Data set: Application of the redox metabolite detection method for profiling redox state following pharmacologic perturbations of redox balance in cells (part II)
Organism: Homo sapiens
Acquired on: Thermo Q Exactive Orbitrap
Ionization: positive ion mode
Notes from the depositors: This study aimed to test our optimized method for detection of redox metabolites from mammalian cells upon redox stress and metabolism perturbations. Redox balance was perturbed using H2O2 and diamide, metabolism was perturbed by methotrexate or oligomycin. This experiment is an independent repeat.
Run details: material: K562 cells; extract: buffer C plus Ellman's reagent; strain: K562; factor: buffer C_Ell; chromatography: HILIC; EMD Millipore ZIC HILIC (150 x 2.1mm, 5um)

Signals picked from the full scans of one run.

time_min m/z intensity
12.74 144.102 5.7e5
12.74 206.055 3.1e5
12.74 442.958 2.4e5
12.74 988.761 2.1e5
12.74 278.974 2.0e5
12.74 477.968 2.0e5
12.74 933.943 1.7e5
12.74 194.117 1.6e5
12.74 304.023 1.4e5
12.74 181.990 1.3e5
12.74 296.985 1.2e5
12.74 406.948 1.0e5
12.74 483.972 1.0e5
12.74 259.938 9.7e4
12.74 436.941 9.3e4
12.74 345.050 9.3e4
12.74 284.991 9.2e4
12.74 176.961 8.6e4
12.74 270.148 8.4e4
12.74 458.921 7.9e4
12.74 934.107 7.7e4
12.74 360.973 7.0e4
12.74 406.145 6.9e4
12.74 476.935 6.7e4
12.74 638.972 6.6e4
12.74 353.935 5.6e4
12.74 193.094 5.4e4
12.74 455.052 5.1e4
12.74 434.334 4.9e4
12.74 290.268 4.5e4
12.77 320.000 3.8e5
12.77 464.940 2.7e5
12.77 988.467 1.9e5
12.77 363.923 1.7e5
12.77 499.950 1.6e5
12.77 376.951 1.6e5
12.77 988.878 1.0e5
12.77 933.999 8.6e4
12.77 679.898 8.2e4
12.77 454.952 6.7e4
12.77 322.034 6.3e4
12.77 529.970 6.1e4
12.77 440.267 5.2e4
12.77 383.013 5.0e4
12.77 455.883 4.9e4
12.81 142.948 4.7e5
12.81 183.110 9.1e4
12.81 220.925 8.2e4
12.85 130.086 3.4e5
12.85 243.157 1.4e5
12.85 933.554 1.2e5
12.85 988.937 1.2e5
12.85 316.188 9.1e4
12.85 398.933 8.4e4
12.85 392.129 7.3e4
12.85 235.080 6.9e4
12.85 203.052 6.6e4
12.85 232.042 5.6e4
12.85 578.882 5.1e4
12.88 933.665 1.8e5
12.88 175.144 1.7e5
12.88 250.050 8.3e4
12.88 236.072 4.9e4
12.92 160.076 4.1e5
12.92 988.525 1.7e5
12.92 177.102 9.3e4
12.92 261.120 7.7e4
12.96 884.577 1.1e5
12.96 150.112 8.1e4
12.96 172.133 6.5e4
12.96 476.078 6.3e4
12.96 626.007 5.0e4
12.99 603.023 6.3e5
12.99 285.199 6.9e4
12.99 884.735 6.8e4
12.99 238.180 4.9e4
12.99 90.091 4.6e4
13.03 598.067 9.6e5
13.03 422.035 3.5e5
13.03 625.004 3.0e5
13.03 581.041 2.1e5
13.03 933.775 1.3e5
13.03 618.987 7.3e4
13.03 212.086 5.8e4
13.03 212.105 5.5e4
13.03 646.986 4.8e4
13.03 318.966 4.7e4
13.06 545.980 4.2e5
13.06 563.977 3.1e5
13.06 561.944 2.3e5
13.06 545.964 1.9e5
13.06 643.943 1.2e5
13.06 586.993 8.9e4
13.06 665.925 5.8e4
13.06 589.943 5.7e4
13.06 562.993 5.5e4
13.06 283.957 5.3e4
13.06 988.938 4.9e4
13.06 353.002 4.8e4
13.10 567.963 1.9e5
13.10 152.056 1.0e5
13.10 444.031 8.1e4
13.10 308.090 4.9e4
13.10 250.188 4.7e4
13.14 455.080 3.3e5
13.14 933.941 1.2e5
13.14 583.926 9.7e4
13.14 710.650 7.5e4
13.14 612.836 7.2e4
13.14 358.233 5.6e4
13.17 714.391 2.4e5
13.17 779.700 2.0e5
13.17 779.881 1.2e5
13.17 477.062 8.9e4
13.17 546.967 7.4e4
13.17 203.150 5.9e4
13.17 278.202 4.9e4
13.17 565.975 4.8e4
13.21 714.475 2.9e5
13.21 933.886 1.1e5
13.21 857.568 9.6e4
13.21 137.076 6.6e4
13.21 448.362 5.1e4
13.25 779.426 2.1e5
13.25 715.059 1.6e5
13.25 659.592 1.5e5
13.25 325.160 1.4e5
13.25 262.906 1.4e5
13.25 487.213 1.1e5
13.25 137.064 9.2e4
13.25 431.384 6.8e4
13.25 857.669 6.2e4
13.25 220.925 5.3e4
13.25 529.969 4.8e4
13.25 113.107 4.7e4
13.25 223.063 4.6e4
13.28 714.641 5.6e5
13.28 857.468 1.2e5
13.28 218.984 8.6e4
13.28 217.950 6.9e4
13.28 203.006 6.0e4
13.28 169.122 4.8e4
13.32 714.558 5.5e5
13.32 714.725 5.4e5
13.32 659.824 2.8e5
13.32 164.930 1.9e5
13.32 659.978 1.8e5
13.32 660.055 1.2e5
13.32 714.306 6.2e4
13.32 162.929 5.7e4
13.32 186.912 5.4e4
13.32 198.905 4.8e4
13.36 779.608 3.0e5
13.36 612.908 7.6e4
13.36 146.159 6.2e4
13.39 779.335 1.8e5
13.39 255.097 7.8e4
13.39 127.061 5.6e4
13.39 146.171 4.8e4
13.43 137.065 1.5e5
13.43 137.076 1.2e5
13.43 220.133 6.8e4
13.43 166.086 4.7e4
13.46 714.809 5.2e5
13.46 779.790 2.0e5
13.46 137.076 1.7e5
13.46 189.134 1.4e5
13.46 311.035 1.4e5
13.46 670.102 1.2e5
13.46 231.069 1.1e5
13.46 660.132 8.9e4
13.46 147.106 7.7e4
13.46 612.836 7.2e4
13.46 177.113 5.1e4
13.46 305.018 5.0e4
13.46 692.079 4.9e4
13.46 266.078 4.8e4
13.50 191.076 6.8e5
13.50 779.517 3.9e5
13.50 289.053 2.2e5
13.50 857.366 1.5e5
13.50 659.516 1.1e5
13.50 225.052 9.4e4
13.50 210.108 8.7e4
13.50 212.105 8.0e4
13.50 331.164 7.7e4
13.50 360.195 7.1e4
13.50 387.030 7.1e4
13.50 283.036 6.5e4
13.50 177.109 5.8e4
13.54 84.081 6.0e5
13.54 659.670 2.3e5
13.54 137.066 1.8e5
13.54 138.068 1.4e5
13.54 214.099 8.7e4
13.54 128.070 8.0e4
13.54 359.163 7.9e4
13.54 209.074 7.7e4
13.54 154.123 6.6e4
13.57 129.102 5.8e5
